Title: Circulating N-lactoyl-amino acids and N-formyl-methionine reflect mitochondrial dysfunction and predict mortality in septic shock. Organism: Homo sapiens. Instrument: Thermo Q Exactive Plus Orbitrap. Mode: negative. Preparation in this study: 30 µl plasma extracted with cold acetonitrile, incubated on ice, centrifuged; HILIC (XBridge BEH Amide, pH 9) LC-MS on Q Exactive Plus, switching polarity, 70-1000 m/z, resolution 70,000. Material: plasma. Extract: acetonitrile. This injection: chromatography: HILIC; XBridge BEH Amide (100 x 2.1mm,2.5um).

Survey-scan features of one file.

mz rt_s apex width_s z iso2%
221.039 119 5.9e4 15 - -
120.057 119 5.8e4 5 - -
209.014 119 5.6e4 22 - -
88.417 119 5.2e4 13 - -
132.020 119 5.0e4 20 - -
143.035 119 4.8e4 6 - -
115.076 120 1.2e6 15 1 -
165.056 120 8.8e5 20 - -
438.177 120 4.4e5 12 1 -
353.378 120 3.0e5 16 - -
715.316 120 2.2e5 13 1 -
447.206 120 2.2e5 23 - -
129.031 120 1.7e5 12 - -
353.261 120 7.8e4 10 - -
477.144 120 6.5e4 7 - -
127.001 120 6.3e4 22 - -
209.082 120 4.8e4 14 - -
223.055 120 4.7e4 12 - -
112.015 121 5.1e5 5 - -
352.939 121 2.9e5 21 1 -
354.141 121 2.5e5 33 - -
169.850 121 2.4e5 26 - -
125.036 121 1.7e5 15 - -
478.928 121 1.4e5 5 - -
198.041 121 1.2e5 12 - -
484.065 121 1.1e5 38 - -
353.092 121 1.1e5 14 - -
474.934 121 1.0e5 5 - -
298.075 121 9.3e4 24 - -
353.222 121 9.0e4 6 - -
278.078 121 8.8e4 8 - -
210.104 121 7.2e4 14 - -
156.012 121 6.8e4 36 - -
156.001 121 6.1e4 21 - -
163.051 121 5.3e4 7 - -
220.767 122 2.1e5 22 - -
242.176 122 1.5e5 16 - -
476.931 122 1.4e5 7 - -
352.986 122 1.1e5 9 - -
473.041 122 1.1e5 6 - -
